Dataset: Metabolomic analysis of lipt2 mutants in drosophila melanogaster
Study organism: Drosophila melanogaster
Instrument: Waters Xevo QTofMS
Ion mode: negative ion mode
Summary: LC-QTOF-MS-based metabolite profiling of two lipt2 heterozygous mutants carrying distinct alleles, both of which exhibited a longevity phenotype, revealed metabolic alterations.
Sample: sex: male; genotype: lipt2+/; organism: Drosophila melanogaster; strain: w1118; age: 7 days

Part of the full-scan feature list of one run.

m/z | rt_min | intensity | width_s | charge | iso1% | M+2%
142.015 | 0.14 | 6.1e0 | 5 | - | - | -
172.834 | 0.15 | 3.0e0 | 5 | - | - | -
116.932 | 0.19 | 5.1e0 | 4 | - | - | -
89.020 | 0.22 | 4.1e0 | 6 | - | - | -
223.012 | 0.23 | 4.1e0 | 8 | - | - | -
112.986 | 0.28 | 1.2e1 | 8 | - | - | -
382.963 | 0.35 | 1.5e1 | 5 | - | - | -
404.971 | 0.35 | 1.4e1 | 4 | - | - | -
297.061 | 0.40 | 1.1e1 | 4 | - | - | -
87.007 | 0.44 | 1.2e1 | 4 | - | - | -
166.034 | 0.45 | 5.1e0 | 4 | - | - | -
149.047 | 0.47 | 1.5e1 | 4 | - | - | -
295.120 | 0.47 | 1.3e1 | 3 | - | - | -
302.058 | 0.47 | 8.1e0 | 4 | - | - | -
272.051 | 0.47 | 4.1e0 | 5 | - | - | -
102.027 | 0.49 | 8.6e0 | 6 | - | - | -
903.274 | 0.49 | 6.7e0 | 5 | - | - | -
563.188 | 0.51 | 1.2e1 | 4 | - | - | -
125.016 | 0.52 | 5.1e0 | 6 | - | - | -
158.118 | 0.52 | 5.1e0 | 3 | - | - | -
60.017 | 0.58 | 7.3e0 | 9 | - | - | -
201.023 | 0.60 | 1.2e1 | 7 | - | - | -
344.110 | 0.64 | 3.0e0 | 4 | - | - | -
135.037 | 0.65 | 7.1e0 | 8 | - | - | -
243.979 | 0.65 | 4.1e0 | 4 | - | - | -
149.048 | 0.65 | 4.1e0 | 7 | - | - | -
154.064 | 0.70 | 1.5e1 | 6 | - | - | -
145.064 | 0.71 | 1.1e1 | 3 | - | - | -
89.025 | 0.71 | 7.1e0 | 7 | - | - | -
341.104 | 0.72 | 5.1e0 | 6 | - | - | -
128.958 | 0.72 | 5.1e0 | 6 | - | - | -
142.975 | 0.73 | 1.4e1 | 4 | - | - | -
242.965 | 0.75 | 6.1e0 | 5 | - | - | -
60.019 | 0.75 | 5.1e0 | 4 | - | - | -
112.988 | 0.78 | 5.1e0 | 11 | - | - | -
73.025 | 0.78 | 3.0e0 | 6 | - | - | -
124.012 | 0.82 | 1.3e1 | 5 | - | - | -
98.022 | 0.86 | 4.1e0 | 6 | - | - | -
114.021 | 0.88 | 9.1e0 | 8 | - | - | -
145.014 | 0.88 | 5.8e0 | 6 | - | - | -
146.900 | 0.91 | 3.0e0 | 5 | - | - | -
127.004 | 0.93 | 9.1e0 | 4 | - | - | -
101.025 | 0.93 | 8.0e0 | 4 | - | - | -
147.359 | 0.93 | 5.1e0 | 3 | - | - | -
178.037 | 0.95 | 8.1e0 | 6 | - | - | -
118.922 | 0.96 | 1.6e1 | 6 | - | - | -
112.986 | 0.98 | 1.0e1 | 7 | - | - | -
173.010 | 0.98 | 6.1e0 | 6 | - | - | -
114.051 | 0.98 | 5.5e0 | 6 | - | - | -
71.013 | 1.01 | 1.4e1 | 6 | - | - | -
133.016 | 1.01 | 5.1e0 | 4 | - | - | -
87.010 | 1.03 | 8.1e0 | 6 | - | - | -
85.031 | 1.03 | 4.7e0 | 5 | - | - | -
100.011 | 1.03 | 3.0e0 | 8 | - | - | -
98.973 | 1.06 | 1.1e1 | 3 | - | - | -
72.994 | 1.06 | 1.1e1 | 9 | - | - | -
103.001 | 1.06 | 7.1e0 | 3 | - | - | -
185.019 | 1.07 | 8.1e0 | 5 | - | - | -
146.050 | 1.08 | 1.4e1 | 7 | - | - | -
105.017 | 1.08 | 7.1e0 | 6 | - | - | -
161.048 | 1.10 | 3.0e0 | 7 | - | - | -
130.018 | 1.13 | 7.1e0 | 5 | - | - | -
428.950 | 1.14 | 8.1e0 | 5 | - | - | -
188.971 | 1.16 | 2.0e0 | 8 | - | - | -
316.984 | 1.17 | 9.1e0 | 6 | - | - | -
192.018 | 1.17 | 7.6e0 | 4 | - | - | -
202.095 | 1.19 | 1.4e1 | 5 | - | - | -
74.939 | 1.19 | 6.6e0 | 6 | - | - | -
118.970 | 1.19 | 3.7e0 | 8 | - | - | -
88.984 | 1.19 | 2.0e0 | 4 | - | - | -
85.029 | 1.20 | 1.4e1 | 6 | - | - | -
74.943 | 1.20 | 9.1e0 | 6 | - | - | -
147.033 | 1.20 | 6.1e0 | 5 | - | - | -
127.004 | 1.21 | 1.4e1 | 4 | - | - | -
192.962 | 1.21 | 5.1e0 | 7 | - | - | -
108.905 | 1.22 | 6.1e0 | 5 | - | - | -
83.012 | 1.23 | 7.1e0 | 6 | - | - | -
87.009 | 1.23 | 5.1e0 | 6 | - | - | -
182.963 | 1.23 | 4.1e0 | 5 | - | - | -
174.841 | 1.24 | 3.0e0 | 6 | - | - | -
149.050 | 1.26 | 1.2e1 | 6 | - | - | -
168.995 | 1.26 | 3.0e0 | 7 | - | - | -
180.051 | 1.27 | 2.0e0 | 7 | - | - | -
124.007 | 1.28 | 1.2e1 | 14 | - | - | -
156.100 | 1.29 | 3.0e0 | 5 | - | - | -
268.983 | 1.30 | 1.0e1 | 6 | - | - | -
71.012 | 1.30 | 8.1e0 | 7 | - | - | -
80.973 | 1.30 | 6.9e0 | 5 | - | - | -
142.977 | 1.31 | 1.3e1 | 6 | - | - | -
112.986 | 1.33 | 1.3e1 | 4 | - | - | -
101.026 | 1.33 | 6.1e0 | 6 | - | - | -
199.002 | 1.33 | 4.1e0 | 6 | - | - | -
170.839 | 1.37 | 4.1e0 | 6 | - | - | -
173.009 | 1.41 | 1.2e1 | 4 | - | - | -
142.021 | 1.43 | 7.7e0 | 11 | - | - | -
244.973 | 1.47 | 6.1e0 | 5 | - | - | -
221.962 | 1.47 | 2.0e0 | 8 | - | - | -
112.988 | 1.48 | 1.0e1 | 8 | - | - | -
114.053 | 1.48 | 4.1e0 | 5 | - | - | -
60.022 | 1.48 | 4.1e0 | 4 | - | - | -
289.034 | 1.49 | 1.0e1 | 4 | - | - | -
116.975 | 1.54 | 4.1e0 | 8 | - | - | -
101.028 | 1.54 | 3.0e0 | 5 | - | - | -
294.025 | 1.55 | 3.0e0 | 6 | - | - | -
244.961 | 1.58 | 6.1e0 | 6 | - | - | -
241.974 | 1.58 | 2.0e0 | 5 | - | - | -
78.958 | 1.62 | 7.1e0 | 5 | - | - | -
129.015 | 1.63 | 6.1e0 | 8 | - | - | -
229.010 | 1.68 | 1.1e1 | 6 | - | - | -
244.967 | 1.68 | 5.1e0 | 4 | - | - | -
337.073 | 1.69 | 8.1e0 | 7 | - | - | -
142.023 | 1.69 | 6.3e0 | 7 | - | - | -
184.959 | 1.69 | 4.1e0 | 7 | - | - | -
168.050 | 1.71 | 3.0e0 | 8 | - | - | -
174.959 | 1.72 | 3.0e0 | 6 | - | - | -
154.975 | 1.73 | 7.8e0 | 5 | - | - | -
142.017 | 1.78 | 1.2e1 | 6 | - | - | -
231.021 | 1.78 | 8.1e0 | 7 | - | - | -
129.034 | 1.78 | 5.1e0 | 5 | - | - | -
231.029 | 1.80 | 1.2e1 | 7 | - | - | -
188.976 | 1.82 | 8.1e0 | 10 | - | - | -
124.009 | 1.82 | 3.0e0 | 4 | - | - | -
128.961 | 1.85 | 6.1e0 | 5 | - | - | -
133.051 | 1.87 | 1.2e1 | 7 | - | - | -
78.964 | 1.87 | 4.1e0 | 9 | - | - | -
221.008 | 1.87 | 3.0e0 | 6 | - | - | -
87.007 | 1.91 | 4.1e0 | 6 | - | - | -
142.020 | 1.92 | 9.1e0 | 7 | - | - | -
89.020 | 1.95 | 4.1e0 | 5 | - | - | -
60.016 | 1.98 | 6.1e0 | 8 | - | - | -
201.028 | 1.99 | 7.9e0 | 6 | - | - | -
218.006 | 1.99 | 6.1e0 | 10 | - | - | -
253.074 | 1.99 | 2.0e0 | 5 | - | - | -
89.024 | 2.02 | 6.6e0 | 7 | - | - | -
228.162 | 2.02 | 2.0e0 | 10 | - | - | -
188.974 | 2.03 | 7.0e0 | 8 | - | - | -
174.104 | 2.10 | 3.0e0 | 8 | - | - | -
158.994 | 2.11 | 7.1e0 | 5 | - | - | -
96.973 | 2.11 | 7.1e0 | 6 | - | - | -
188.979 | 2.15 | 9.1e0 | 9 | - | - | -
219.006 | 2.18 | 4.1e0 | 4 | - | - | -
294.024 | 2.18 | 2.0e0 | 10 | - | - | -
421.079 | 2.24 | 9.1e0 | 6 | - | - | -
60.022 | 2.24 | 6.1e0 | 4 | - | - | -
231.980 | 2.24 | 3.0e0 | 6 | - | - | -
156.099 | 2.24 | 3.0e0 | 5 | - | - | -
240.970 | 2.26 | 1.2e1 | 8 | - | - | -
322.979 | 2.26 | 2.0e0 | 5 | - | - | -
218.010 | 2.27 | 8.6e0 | 4 | - | - | -
114.064 | 2.27 | 4.1e0 | 6 | - | - | -
158.993 | 2.28 | 7.1e0 | 10 | - | - | -
259.022 | 2.31 | 6.1e0 | 6 | - | - | -
201.029 | 2.31 | 5.1e0 | 6 | - | - | -
242.968 | 2.32 | 1.2e1 | 6 | - | - | -
60.017 | 2.37 | 6.1e0 | 6 | - | - | -
89.020 | 2.37 | 4.1e0 | 6 | - | - | -
142.019 | 2.40 | 1.1e1 | 11 | - | - | -
344.034 | 2.40 | 1.1e1 | 4 | - | - | -
613.174 | 2.41 | 7.1e0 | 4 | - | - | -
241.984 | 2.44 | 2.0e0 | 5 | - | - | -
128.038 | 2.46 | 2.0e0 | 5 | - | - | -
60.017 | 2.47 | 7.1e0 | 4 | - | - | -
105.024 | 2.51 | 3.0e0 | 3 | - | - | -
114.052 | 2.52 | 3.0e0 | 4 | - | - | -
146.025 | 2.52 | 3.0e0 | 6 | - | - | -
156.107 | 2.54 | 2.0e0 | 3 | - | - | -
174.112 | 2.54 | 2.0e0 | 10 | - | - | -
91.008 | 2.55 | 3.0e0 | 6 | - | - | -
240.965 | 2.58 | 9.1e0 | 5 | - | - | -
217.999 | 2.62 | 1.0e1 | 3 | - | - | -
188.973 | 2.62 | 7.1e0 | 4 | - | - | -
174.112 | 2.62 | 2.0e0 | 10 | - | - | -
218.007 | 2.69 | 5.1e0 | 7 | - | - | -
114.058 | 2.71 | 3.0e0 | 7 | - | - | -
326.111 | 2.78 | 1.0e1 | 6 | - | - | -
305.052 | 2.78 | 2.0e0 | 5 | - | - | -
414.157 | 2.80 | 1.1e1 | 5 | - | - | -
149.068 | 2.80 | 1.1e1 | 4 | - | - | -
245.041 | 2.80 | 7.1e0 | 4 | - | - | -
244.967 | 2.81 | 3.4e0 | 7 | - | - | -
242.969 | 2.82 | 6.1e0 | 4 | - | - | -
158.058 | 2.90 | 8.1e0 | 4 | - | - | -
242.960 | 2.91 | 7.1e0 | 6 | - | - | -
201.020 | 2.91 | 5.1e0 | 6 | - | - | -
116.973 | 2.92 | 3.3e0 | 12 | - | - | -
143.021 | 2.94 | 5.1e0 | 6 | - | - | -
240.968 | 2.97 | 1.3e1 | 13 | - | - | -
142.020 | 2.98 | 1.3e1 | 18 | - | - | -
70.944 | 2.98 | 3.0e0 | 7 | - | - | -
72.944 | 2.98 | 3.0e0 | 8 | - | - | -
299.011 | 2.99 | 9.1e0 | 7 | - | - | -
89.026 | 2.99 | 7.1e0 | 10 | - | - | -
89.022 | 3.03 | 7.1e0 | 10 | - | - | -
78.960 | 3.03 | 2.0e0 | 8 | - | - | -
128.956 | 3.08 | 5.1e0 | 6 | - | - | -
242.966 | 3.08 | 5.1e0 | 6 | - | - | -
218.009 | 3.12 | 9.1e0 | 4 | - | - | -
91.004 | 3.12 | 4.1e0 | 5 | - | - | -
60.017 | 3.16 | 8.1e0 | 11 | - | - | -
96.966 | 3.17 | 7.1e0 | 13 | - | - | -
